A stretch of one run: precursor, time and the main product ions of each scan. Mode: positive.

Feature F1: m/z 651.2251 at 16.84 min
- > 20 %: 337.1046 622.0251 338.1072
- ≤ 20 %: 339.1041 409.0313 325.8313 355.8401 149.0621 546.6274 219.1336

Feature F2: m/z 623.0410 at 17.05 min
- > 20 %: 623.0320 540.0073 558.0181 477.9903 393.9715 475.9940
- ≤ 20 %: 455.9887 413.9765 331.9544 415.9733

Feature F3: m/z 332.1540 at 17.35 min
- > 20 %: 149.0601 105.0330 150.0631
- ≤ 20 %: 106.0356

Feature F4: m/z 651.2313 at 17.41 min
- > 20 %: 337.1053 338.1016
- ≤ 20 %: 622.0157 602.0206 415.0829 593.1835 437.7887 296.0788 337.2119 579.6713

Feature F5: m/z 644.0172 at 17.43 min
- > 20 %: 644.0139
- ≤ 20 %: 149.0598 384.7716 582.0161 411.9133 205.9570 353.8799 417.0840 232.9844

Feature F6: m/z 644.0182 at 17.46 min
- > 20 %: 149.0609 603.0209 602.0272 582.0361
- ≤ 20 %: 105.0327 391.9675 477.7242 449.8062 621.1867 410.0571

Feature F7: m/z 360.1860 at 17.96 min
- > 20 %: 163.0755 105.0353
- ≤ 20 %: 164.0787 112.0744 258.9288 277.1461 313.2021 357.8981 247.0932 344.2005

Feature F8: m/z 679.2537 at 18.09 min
- > 20 %: 365.1349 337.1056 366.1400 338.1104
- ≤ 20 %: 367.1482 363.1364 163.0725 244.0907 227.0569 310.2531

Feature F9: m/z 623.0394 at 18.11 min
- > 20 %: 623.0311 540.0052 477.9887 558.0162 393.9704 475.9928
- ≤ 20 %: 455.9868 413.9768 415.9726 331.9539

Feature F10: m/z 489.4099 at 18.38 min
- > 20 %: 444.3514 489.4124 445.3546
- ≤ 20 %: 446.3496 103.1260 147.0438 163.0800 426.3391 369.2040 248.9434

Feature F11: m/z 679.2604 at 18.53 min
- > 20 %: 365.1365 337.1051 366.1402
- ≤ 20 %: 338.1069 367.1393 233.9171 404.0735 181.1320 325.9817

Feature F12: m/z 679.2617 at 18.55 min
- > 20 %: 365.1349 337.1049 366.1407
- ≤ 20 %: 338.1063 335.2190 442.2268 217.9596 195.0973 184.0784 291.0431

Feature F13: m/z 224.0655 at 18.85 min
- > 20 %: 191.0038 209.0105 207.0284 159.1193 169.0316 136.0836
- ≤ 20 %: 174.9744 214.9861 170.0353 211.0045

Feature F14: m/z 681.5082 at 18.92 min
- > 20 %: 365.1347 337.1045
- ≤ 20 %: 366.1389 210.1199 338.1286 133.0894 493.2556 119.1201 209.1186 494.2573

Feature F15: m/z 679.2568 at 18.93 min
- > 20 %: 365.1360 337.1065
- ≤ 20 %: 366.1389 338.1087 237.1063 377.2336 337.1590 177.1068 235.0923 677.3002

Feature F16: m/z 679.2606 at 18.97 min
- > 20 %: 365.1340 337.1019
- ≤ 20 %: 366.1409 338.1088 133.0875 367.1406 339.1427 339.1111 177.1076 365.1959

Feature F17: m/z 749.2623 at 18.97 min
- > 20 %: 749.2610
- ≤ 20 %: 659.2654 337.1097 713.3187 465.2616 236.1005 133.0661 173.0856 342.1617 295.1546

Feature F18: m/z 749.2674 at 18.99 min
- > 20 %: 749.2650
- ≤ 20 %: 659.2789 660.2750 195.0995 365.1335 265.1712 523.2925 241.1545 483.0093 161.1427

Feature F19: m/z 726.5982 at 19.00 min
- > 20 %: 262.2532 263.2561
- ≤ 20 %: 250.2537 280.2644 365.1441 338.1237 237.1079 375.1678 253.1104 546.5283

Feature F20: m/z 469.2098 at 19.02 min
- > 20 %: 423.1982 296.1457 426.0733 337.0923 204.0617 338.0977 467.3266 203.1801 123.0865 176.9819

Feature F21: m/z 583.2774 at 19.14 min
- > 20 %: 583.2688
- ≤ 20 %: 337.0939 246.1726 279.0462 524.0570 164.0691 107.0465 328.1772 162.9897 581.3223

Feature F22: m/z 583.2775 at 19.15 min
- > 20 %: 583.2710
- ≤ 20 %: 184.0750 481.1727 321.2324 107.0838 538.2749 323.0785 231.0317 259.1328 515.2653

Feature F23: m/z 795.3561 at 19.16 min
- > 20 %: 750.3336 262.2490 705.3322 337.0969 165.0905 105.0729 280.2669 476.2681 253.1426 179.0768

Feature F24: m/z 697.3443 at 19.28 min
- > 20 %: 697.3410
- ≤ 20 %: 337.1018 365.1388 293.1361 381.1955 667.9982 235.0939 366.1453 123.1164 240.9920

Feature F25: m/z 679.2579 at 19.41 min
- > 20 %: 365.1357 337.1072 366.1408
- ≤ 20 %: 677.4020 365.0916 211.0873 338.1082 367.1539 261.1082 265.1112

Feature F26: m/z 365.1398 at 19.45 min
- > 20 %: 243.0989 237.1057 137.0608 251.0045 205.1029 304.1963 307.1836 149.0590 110.1056 206.1323

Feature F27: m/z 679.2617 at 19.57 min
- > 20 %: 365.1355 337.1044 366.1415
- ≤ 20 %: 338.1057 607.3905 677.4418 677.5922 608.4072 591.2733 287.1565

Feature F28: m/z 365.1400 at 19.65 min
- > 20 %: 243.0973 307.1138 362.2737 96.9930 281.2067 363.1353 151.0952 101.0616 186.9771 236.1377

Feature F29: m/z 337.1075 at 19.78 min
- > 20 %: 337.1042
- ≤ 20 %: 114.0913 335.1887 335.3430 179.1409 95.0884 335.1522 121.1028 100.0796 109.1038

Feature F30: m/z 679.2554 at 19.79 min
- > 20 %: 365.1344 337.1068
- ≤ 20 %: 366.1407 338.1095 677.6017 339.1094 677.4864 343.2226 677.3965 361.2182

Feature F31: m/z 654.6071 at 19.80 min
- > 20 %: 337.1027 338.1084 636.6002 262.2547 280.2641
- ≤ 20 %: 339.1119 619.5793 298.2756 149.0631 637.5912

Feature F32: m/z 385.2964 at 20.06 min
- > 20 %: 385.2936
- ≤ 20 %: 383.2814 383.1389 194.0906 318.9860 193.1208 255.1128 288.2733 310.0512 221.0912

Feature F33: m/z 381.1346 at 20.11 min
- > 20 %: 381.1296 336.2291 234.1122 291.1713
- ≤ 20 %: 279.1714 180.1029 225.1576 107.0766 337.2367 126.0925

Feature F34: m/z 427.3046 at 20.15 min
- > 20 %: 427.3035 298.1659 382.2324 158.9630
- ≤ 20 %: 357.1487 123.0426 425.2894 226.9538 237.1148 346.1840

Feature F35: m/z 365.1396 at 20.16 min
- > 20 %: 226.9519 158.9609 179.0701 243.0975 305.0715 321.2388 235.1129 305.1732 323.2024 205.1144

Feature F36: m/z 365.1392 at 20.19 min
- > 20 %: 365.1351 158.9652
- ≤ 20 %: 243.1029 226.9589 131.0097 291.1654 172.0710 126.9732 165.1034 119.0478

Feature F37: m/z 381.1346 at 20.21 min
- > 20 %: 381.1331 291.1683 336.2296
- ≤ 20 %: 234.1122 175.0343 236.1268 379.2688 279.1789 245.0771 261.1805

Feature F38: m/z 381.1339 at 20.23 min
- > 20 %: 381.1306 336.2284
- ≤ 20 %: 176.0671 234.1101 379.1702 178.1187 295.1816 112.0813 293.1368 147.1199

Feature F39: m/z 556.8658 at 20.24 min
- > 20 %: 226.9517 216.9230 158.9640 554.8700
- ≤ 20 %: 554.3727 218.9212 282.9787 352.8972 155.1204 217.0878

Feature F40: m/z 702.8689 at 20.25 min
- > 20 %: 226.9514
- ≤ 20 %: 158.9644 362.9283 698.9879 699.4894 294.9410 430.9094 699.9869 700.1057 700.4324

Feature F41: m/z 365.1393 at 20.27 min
- > 20 %: 365.1393
- ≤ 20 %: 158.9653 226.9471 95.0094 251.0345 112.0767 321.1737 208.1257 320.1848 163.0724

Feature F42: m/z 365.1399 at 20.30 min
- > 20 %: 365.1365 158.9641 226.9537
- ≤ 20 %: 137.1007 173.0174 259.0951 260.2118 159.9582 161.0181 277.1485

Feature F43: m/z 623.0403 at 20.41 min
- > 20 %: 623.0318 540.0036 477.9867 558.0160 455.9874
- ≤ 20 %: 475.9920 393.9758 413.9740 415.9721 226.9514

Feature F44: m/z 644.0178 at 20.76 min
- > 20 %: 644.0099
- ≤ 20 %: 552.7449 497.3996 149.0641 311.9678 605.4131 515.7655 135.1203 456.0126 485.7240

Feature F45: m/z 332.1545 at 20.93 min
- > 20 %: 149.0580
- ≤ 20 %: 105.0465 105.0357 150.0678 106.0588 111.0661 275.9840 278.9063 249.8317 238.1788

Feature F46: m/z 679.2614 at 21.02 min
- > 20 %: 365.1412 337.1113 366.1463
- ≤ 20 %: 365.0960 601.9688 496.0065 338.1089 460.8008 360.9594 582.6674

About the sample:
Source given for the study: Colostethus panamansis
Mass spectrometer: maXis
This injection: extract: ethyl acetate; setting: dorsal skin; medium: R2A broth
Data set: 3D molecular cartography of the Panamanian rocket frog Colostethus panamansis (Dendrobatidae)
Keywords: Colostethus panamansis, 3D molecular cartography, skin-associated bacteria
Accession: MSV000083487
